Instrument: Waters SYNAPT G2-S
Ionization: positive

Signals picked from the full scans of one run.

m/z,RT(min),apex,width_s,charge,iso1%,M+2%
325.056,0.24,6.3e2,28,-,-,-
125.071,0.70,1.6e3,29,-,-,-
284.870,0.77,1.4e3,22,-,-,-
176.067,0.77,1.1e3,17,-,-,-
241.031,0.77,9.1e2,20,-,-,-
246.096,0.77,9.1e2,24,-,-,-
313.088,0.85,2.3e3,28,-,-,-
154.061,0.85,2.0e3,20,-,-,-
126.091,0.85,1.7e3,20,-,-,-
262.887,0.85,1.6e3,17,-,-,-
160.133,0.85,1.6e3,17,-,-,-
188.103,0.85,1.4e3,17,-,-,-
152.070,0.85,1.2e3,44,-,-,-
155.044,0.85,1.2e3,17,-,-,-
219.047,0.85,1.1e3,20,-,-,-
176.041,0.85,8.4e2,20,-,-,-
230.990,0.90,2.3e3,17,-,-,-
350.930,0.90,1.5e3,15,-,-,-
190.118,0.90,1.4e3,17,-,-,-
341.103,0.90,1.3e3,20,-,-,-
196.060,0.90,1.1e3,20,-,-,-
261.988,0.90,9.9e2,20,-,-,-
444.989,0.98,1.8e3,15,-,-,-
302.084,0.98,1.6e3,15,-,-,-
349.138,0.98,1.4e3,20,-,-,-
241.080,0.98,1.3e3,23,-,-,-
173.961,0.98,1.2e3,16,-,-,-
299.932,0.98,9.7e2,20,-,-,-
223.938,0.98,9.3e2,16,-,-,-
224.053,0.98,7.4e2,15,-,-,-
150.055,1.04,2.0e3,20,-,-,-
184.058,1.04,1.9e3,40,-,-,-
137.060,1.04,1.9e3,36,-,-,-
444.008,1.04,1.9e3,12,-,-,-
414.981,1.04,1.8e3,20,-,-,-
196.082,1.04,1.7e3,20,-,-,-
245.096,1.04,1.6e3,20,-,-,-
128.071,1.04,1.6e3,49,-,-,-
230.081,1.04,1.3e3,20,-,-,-
350.123,1.04,1.2e3,20,-,-,-
183.076,1.04,1.2e3,25,-,-,-
111.008,1.04,1.1e3,15,-,-,-
158.093,1.04,1.1e3,32,-,-,-
227.102,1.04,9.4e2,32,-,-,-
181.097,1.10,2.0e3,28,-,-,-
171.028,1.10,2.0e3,20,-,-,-
263.110,1.10,1.5e3,20,-,-,-
258.060,1.10,1.3e3,41,-,-,-
178.995,1.10,1.3e3,15,-,-,-
194.044,1.10,1.1e3,23,-,-,-
211.108,1.10,1.1e3,25,-,-,-
220.119,1.10,1.0e3,28,-,-,-
251.989,1.10,9.2e2,33,-,-,-
273.975,1.10,7.3e2,16,-,-,-
124.991,1.10,7.0e2,35,-,-,-
383.034,1.10,6.7e2,16,-,-,-
122.059,1.10,5.6e2,31,-,-,-
286.090,1.10,4.9e2,15,-,-,-
243.043,1.10,4.2e2,25,-,-,-
336.117,1.10,3.9e2,35,-,-,-
148.061,1.10,3.8e2,31,-,-,-
257.997,1.18,2.3e3,20,-,-,-
213.123,1.18,2.0e3,16,-,-,-
251.981,1.18,1.9e3,20,-,-,-
357.020,1.18,1.9e3,20,-,-,-
165.015,1.18,1.8e3,33,-,-,-
184.097,1.18,1.7e3,20,-,-,-
269.109,1.18,1.6e3,20,-,-,-
156.987,1.18,1.5e3,15,-,-,-
355.026,1.18,1.3e3,43,-,-,-
275.123,1.18,9.8e2,16,-,-,-
113.024,1.18,7.9e2,15,-,-,-
190.052,1.18,5.6e2,28,-,-,-
156.102,1.18,5.4e2,20,-,-,-
119.089,1.18,5.0e2,16,-,-,-
406.096,1.18,4.7e2,31,-,-,-
225.086,1.18,4.1e2,21,-,-,-
200.055,1.24,2.3e3,21,-,-,-
198.074,1.24,1.8e3,16,-,-,-
288.118,1.24,1.4e3,13,-,-,-
311.036,1.24,1.3e3,16,-,-,-
227.139,1.24,1.1e3,16,-,-,-
126.027,1.24,1.1e3,16,-,-,-
228.084,1.24,8.8e2,23,-,-,-
311.123,1.24,7.4e2,20,-,-,-
248.055,1.24,5.9e2,20,-,-,-
241.129,1.24,5.6e2,23,-,-,-
193.931,1.24,3.3e2,23,-,-,-
136.931,1.32,1.9e3,33,-,-,-
238.002,1.32,1.8e3,16,-,-,-
201.038,1.32,1.3e3,25,-,-,-
242.012,1.32,5.8e2,20,-,-,-
141.958,1.32,5.3e2,25,-,-,-
298.034,1.32,5.1e2,16,-,-,-
108.044,1.37,1.4e3,28,-,-,-
196.097,1.37,1.3e3,20,-,-,-
229.032,1.37,1.3e3,25,-,-,-
143.082,1.45,2.3e3,15,-,-,-
110.060,1.45,1.8e3,20,-,-,-
185.092,1.45,1.1e3,12,-,-,-
226.107,1.45,5.8e2,25,-,-,-
186.056,1.51,1.8e3,16,-,-,-
363.028,1.51,1.4e3,40,-,-,-
251.136,1.51,1.4e3,25,-,-,-
137.987,1.51,1.1e3,41,-,-,-
250.958,1.51,5.6e2,28,-,-,-
164.036,1.51,5.2e2,16,-,-,-
301.075,1.51,4.1e2,20,-,-,-
345.068,1.57,1.7e3,12,-,-,-
240.087,1.57,1.5e3,12,-,-,-
257.981,1.57,1.2e3,20,-,-,-
113.964,1.57,1.1e3,41,-,-,-
182.996,1.57,9.7e2,12,-,-,-
321.081,1.57,7.0e2,25,-,-,-
273.094,1.65,1.3e3,20,-,-,-
217.017,1.70,1.8e3,23,-,-,-
223.105,1.70,1.6e3,17,-,-,-
149.021,1.70,1.1e3,32,-,-,-
159.066,1.78,2.3e3,17,-,-,-
297.057,1.78,1.9e3,21,-,-,-
158.082,1.78,1.9e3,21,-,-,-
317.084,1.78,1.7e3,20,-,-,-
241.069,1.84,2.3e3,20,-,-,-
229.068,1.84,2.1e3,25,-,-,-
222.074,1.84,2.0e3,25,-,-,-
303.071,1.84,1.8e3,17,-,-,-
183.065,1.84,1.6e3,41,-,-,-
303.141,1.84,1.5e3,44,-,-,-
226.119,1.84,1.3e3,17,-,-,-
124.076,1.84,1.2e3,13,-,-,-
199.059,1.84,1.1e3,37,-,-,-
264.086,1.92,2.2e3,29,-,-,-
274.092,1.92,1.6e3,29,-,-,-
193.046,1.92,1.5e3,37,-,-,-
299.110,1.92,1.5e3,25,-,-,-
316.081,1.92,1.3e3,44,-,-,-
155.070,1.98,1.9e3,24,-,-,-
145.064,1.98,1.8e3,41,-,-,-
237.038,1.98,1.8e3,36,-,-,-
315.103,1.98,1.8e3,20,-,-,-
154.086,1.98,1.7e3,37,-,-,-
326.159,2.04,2.3e3,20,-,-,-
236.092,2.04,1.7e3,29,-,-,-
227.138,2.04,1.6e3,20,-,-,-
178.086,2.04,1.6e3,20,-,-,-
147.044,2.12,2.2e3,58,-,-,-
119.049,2.12,2.2e3,37,-,-,-
218.082,2.12,1.7e3,32,-,-,-
313.161,2.12,1.4e3,42,-,-,-
439.119,2.12,1.3e3,58,-,-,-
123.080,2.12,1.2e3,17,-,-,-
191.106,2.18,2.3e3,17,-,-,-
292.079,2.18,2.1e3,29,-,-,-
167.106,2.18,2.0e3,22,-,-,-
269.099,2.18,1.4e3,29,-,-,-
128.062,2.18,9.0e2,77,-,-,-
163.075,2.27,2.2e3,49,-,-,-
313.125,2.27,2.2e3,34,-,-,-
249.074,2.27,2.0e3,20,-,-,-
205.122,2.27,1.7e3,46,-,-,-
151.112,2.27,1.7e3,34,-,-,-
429.171,2.27,1.5e3,37,-,-,-
215.125,2.27,1.2e3,17,-,-,-
421.109,2.32,2.1e3,20,-,-,-
355.098,2.41,2.0e3,41,-,-,-
353.156,2.41,1.8e3,53,-,-,-
443.151,2.41,1.4e3,32,-,-,-
137.096,2.47,1.9e3,34,-,-,-
283.152,2.47,1.1e3,44,-,-,-
207.137,2.52,1.7e3,29,-,-,-
351.141,2.52,1.5e3,34,-,-,-
325.162,2.52,1.4e3,37,-,-,-
251.089,2.52,1.2e3,36,-,-,-
177.091,2.61,2.0e3,25,-,-,-
247.095,2.61,1.9e3,49,-,-,-
159.117,2.61,1.7e3,45,-,-,-
335.147,2.61,1.7e3,20,-,-,-
203.069,2.61,1.5e3,13,-,-,-
277.142,2.61,1.0e3,45,-,-,-
245.117,2.61,6.3e2,65,-,-,-
277.106,2.66,1.6e3,24,-,-,-
109.101,2.66,1.3e3,29,-,-,-
331.136,2.66,1.2e3,29,-,-,-
334.175,2.66,1.0e3,20,-,-,-
237.110,2.66,1.0e3,52,-,-,-
141.018,2.66,9.2e2,33,-,-,-
323.147,2.66,7.5e2,57,-,-,-
455.186,2.66,7.3e2,69,-,-,-
339.179,2.66,5.3e2,49,-,-,-
211.095,2.74,2.2e3,50,-,-,-
175.112,2.74,1.1e3,49,-,-,-
209.129,2.74,8.8e2,29,-,-,-
218.081,2.80,1.8e3,20,-,-,-
189.127,2.80,1.4e3,49,-,-,-
173.096,2.80,1.1e3,69,-,-,-
161.132,2.80,1.0e3,69,-,-,-
201.164,2.80,9.4e2,57,-,-,-
109.065,2.88,2.3e3,37,-,-,-
293.136,2.88,2.0e3,57,-,-,-
339.141,2.88,9.4e2,53,-,-,-
113.987,2.94,2.2e3,20,-,-,-
295.152,2.94,2.0e3,40,-,-,-
297.131,2.94,1.9e3,32,-,-,-
421.144,2.94,1.2e3,49,-,-,-
337.163,2.94,1.2e3,69,-,-,-
111.080,3.00,1.9e3,20,-,-,-
251.163,3.00,1.6e3,25,-,-,-
281.136,3.00,1.6e3,42,-,-,-
307.151,3.00,8.4e2,50,-,-,-
401.144,3.00,5.4e2,28,-,-,-
169.086,3.08,1.4e3,24,-,-,-
425.105,3.08,1.4e3,28,-,-,-
263.127,3.08,7.5e2,48,-,-,-
275.125,3.08,6.8e2,35,-,-,-
218.011,3.08,5.9e2,28,-,-,-
323.183,3.08,5.6e2,17,-,-,-
469.167,3.14,2.1e3,25,-,-,-
467.152,3.14,1.2e3,20,-,-,-
481.216,3.22,1.9e3,25,-,-,-
411.161,3.22,1.4e3,25,-,-,-
123.080,3.22,1.3e3,44,-,-,-
219.138,3.28,1.6e3,17,-,-,-
243.120,3.28,1.1e3,32,-,-,-
245.077,3.28,6.4e2,45,-,-,-
185.132,3.28,4.3e2,28,-,-,-
303.078,3.36,2.1e3,32,-,-,-
146.060,3.36,2.1e3,12,-,-,-
273.167,3.36,1.9e3,17,-,-,-
253.142,3.36,1.2e3,70,-,-,-
279.119,3.36,1.2e3,28,-,-,-
147.117,3.36,1.1e3,82,-,-,-
179.065,3.36,9.8e2,28,-,-,-
289.105,3.36,9.7e2,53,-,-,-
159.081,3.36,7.4e2,28,-,-,-
217.104,3.36,6.0e2,53,-,-,-
209.939,3.36,4.8e2,25,-,-,-
325.058,3.36,4.3e2,23,-,-,-
152.985,3.36,4.3e2,48,-,-,-
231.100,3.41,1.5e3,32,-,-,-
125.986,3.41,1.3e3,316,-,-,-
229.141,3.41,1.3e3,32,-,-,-
297.167,3.41,1.2e3,44,-,-,-
232.997,3.41,6.3e2,25,-,-,-
333.131,3.41,6.1e2,28,-,-,-
303.073,3.41,5.1e2,40,-,-,-
113.940,3.41,3.8e2,36,-,-,-
151.039,3.47,1.4e3,41,-,-,-
454.208,3.47,1.2e3,23,-,-,-
259.096,3.47,9.3e2,28,-,-,-
117.935,3.47,6.9e2,73,-,-,-
219.102,3.47,6.0e2,65,-,-,-
248.094,3.47,2.7e2,43,-,-,-
140.068,3.55,2.1e3,85,-,-,-
330.136,3.55,1.5e3,28,-,-,-
225.043,3.55,1.0e3,36,-,-,-
448.252,3.55,8.9e2,28,-,-,-
288.125,3.55,8.3e2,40,-,-,-
305.135,3.55,8.1e2,45,-,-,-
361.142,3.55,3.4e2,25,-,-,-
121.101,3.61,2.3e3,33,-,-,-
309.167,3.61,1.6e3,16,-,-,-
424.166,3.61,6.5e2,48,-,-,-
187.075,3.61,3.5e2,35,-,-,-
126.091,3.61,3.3e2,25,-,-,-
113.986,3.69,2.0e3,23,-,-,-
149.060,3.69,1.9e3,21,-,-,-
261.110,3.69,1.1e3,45,-,-,-
182.079,3.69,5.6e2,32,-,-,-
385.184,3.75,1.5e3,25,-,-,-
255.120,3.75,1.4e3,25,-,-,-
267.157,3.75,7.2e2,36,-,-,-
149.133,3.75,5.5e2,28,-,-,-
224.128,3.75,3.4e2,32,-,-,-
161.096,3.83,2.3e3,15,-,-,-
401.141,3.83,1.7e3,23,-,-,-
505.128,3.83,9.8e2,12,-,-,-
173.079,3.83,9.2e2,93,-,-,-
136.931,3.83,9.0e2,184,-,-,-
507.241,3.83,7.1e2,15,-,-,-
229.081,3.88,2.2e3,20,-,-,-
183.102,3.88,2.2e3,28,-,-,-
326.196,3.88,2.2e3,20,-,-,-
269.135,3.88,2.0e3,25,-,-,-
165.055,3.88,1.9e3,28,-,-,-
271.151,3.88,1.4e3,28,-,-,-
313.162,3.88,1.4e3,36,-,-,-
179.069,3.88,7.2e2,20,-,-,-
463.155,3.88,3.3e2,40,-,-,-
291.158,3.88,3.1e2,36,-,-,-
343.138,3.94,2.1e3,28,-,-,-
423.125,3.94,1.7e3,40,1,25,-
177.091,3.94,1.1e3,40,-,-,-
421.111,3.94,8.5e2,16,-,-,-
175.075,3.94,8.3e2,40,-,-,-
173.133,4.02,2.0e3,25,-,-,-
367.136,4.02,1.4e3,20,-,-,-
303.168,4.08,1.5e3,32,-,-,-
105.033,4.08,1.4e3,25,-,-,-
195.137,4.08,4.3e2,33,-,-,-
181.071,4.08,4.2e2,28,-,-,-
485.198,4.08,4.0e2,36,-,-,-
303.120,4.16,1.8e3,20,-,-,-
399.161,4.16,1.7e3,25,-,-,-
523.251,4.16,1.3e3,32,-,-,-
124.956,4.16,5.0e2,93,-,-,-
441.168,4.16,3.4e2,23,-,-,-
103.956,4.16,2.3e2,25,-,-,-
133.064,4.22,1.7e3,16,-,-,-
431.128,4.22,1.7e3,25,-,-,-
182.058,4.22,1.5e3,16,-,-,-
471.182,4.22,1.4e3,13,-,-,-
481.167,4.22,6.1e2,28,-,-,-
303.074,4.22,4.7e2,60,-,-,-
317.134,4.22,3.4e2,36,-,-,-
259.093,4.22,2.8e2,53,-,-,-
288.102,4.22,2.7e2,28,-,-,-
372.148,4.29,9.2e2,20,-,-,-
196.912,4.29,4.4e2,68,-,-,-
181.932,4.29,4.0e2,45,-,-,-
187.148,4.29,2.8e2,51,-,-,-
221.116,4.35,1.8e3,20,-,-,-
122.027,4.35,1.2e3,28,-,-,-
185.116,4.35,1.1e3,25,-,-,-
413.141,4.41,2.1e3,32,-,-,-
409.146,4.41,2.1e3,49,-,-,-
221.078,4.41,1.9e3,36,-,-,-
235.095,4.49,2.1e3,25,-,-,-
109.101,4.49,2.0e3,28,-,-,-
181.122,4.49,1.9e3,20,-,-,-
213.127,4.49,1.7e3,28,-,-,-
161.096,4.49,1.7e3,20,-,-,-
175.112,4.49,1.5e3,20,-,-,-
173.132,4.49,1.5e3,28,-,-,-
189.127,4.49,1.5e3,32,-,-,-
207.138,4.49,1.5e3,25,-,-,-
109.065,4.49,1.5e3,33,-,-,-
141.070,4.49,1.4e3,36,-,-,-
173.096,4.49,1.4e3,20,-,-,-
217.123,4.49,1.3e3,28,-,-,-
263.127,4.49,1.1e3,28,-,-,-
203.143,4.49,1.1e3,36,-,-,-
281.138,4.49,1.1e3,28,-,-,-
155.086,4.49,1.1e3,20,-,-,-
195.118,4.49,1.0e3,20,-,-,-
175.148,4.49,8.5e2,36,-,-,-
115.040,4.49,7.7e2,25,-,-,-
185.096,4.49,7.1e2,28,-,-,-
339.178,4.49,5.3e2,52,-,-,-
245.118,4.49,5.1e2,36,-,-,-
301.162,4.55,1.9e3,17,-,-,-
107.049,4.55,1.4e3,23,-,-,-
163.075,4.55,1.2e3,17,-,-,-
423.128,4.55,5.6e2,25,-,-,-
183.114,4.55,4.7e2,45,-,-,-
309.167,4.63,1.6e3,25,-,-,-
233.153,4.63,1.5e3,17,-,-,-
137.059,4.63,1.4e3,25,-,-,-
116.975,4.63,3.7e2,49,-,-,-
235.132,4.69,1.3e3,25,-,-,-
177.055,4.69,1.3e3,15,-,-,-
387.160,4.69,9.8e2,23,-,-,-
217.103,4.69,5.6e2,48,-,-,-
181.072,4.69,5.0e2,43,-,-,-
309.081,4.69,4.8e2,88,-,-,-
179.917,4.69,4.4e2,96,-,-,-
135.992,4.69,4.1e2,68,-,-,-
156.042,4.69,3.9e2,64,-,-,-
103.956,4.69,3.6e2,64,-,-,-
167.055,4.69,2.3e2,36,-,-,-
460.111,4.76,1.9e3,12,-,-,-
201.128,4.76,1.8e3,15,-,-,-
143.086,4.76,1.5e3,15,-,-,-
415.144,4.76,1.3e3,32,-,-,-
147.081,4.76,9.3e2,15,-,-,-
167.974,4.76,8.8e2,23,-,-,-
201.956,4.76,7.7e2,149,-,-,-
145.066,4.76,6.8e2,25,-,-,-
113.940,4.76,5.2e2,60,-,-,-
545.283,4.76,5.1e2,31,-,-,-
110.975,4.76,4.2e2,45,-,-,-
321.166,4.76,3.4e2,48,-,-,-
124.087,4.76,3.0e2,28,-,-,-
457.204,4.82,2.0e3,31,-,-,-
315.133,4.82,4.7e2,28,-,-,-
184.885,4.82,4.6e2,71,-,-,-
102.013,4.82,4.0e2,61,-,-,-
138.990,4.82,4.0e2,68,-,-,-
307.151,4.88,1.6e3,36,-,-,-
163.075,4.88,1.2e3,25,-,-,-
208.944,4.88,8.5e2,182,-,-,-
411.197,4.88,7.0e2,31,-,-,-
250.899,4.88,6.5e2,76,-,-,-
181.932,4.88,6.0e2,76,-,-,-
309.937,4.88,4.7e2,53,-,-,-
269.910,4.88,3.9e2,53,-,-,-
140.995,4.88,2.8e2,36,-,-,-
144.992,4.96,1.0e3,76,-,-,-
236.938,4.96,1.0e3,173,-,-,-
245.894,4.96,9.5e2,76,-,-,-
307.114,4.96,8.2e2,16,-,-,-
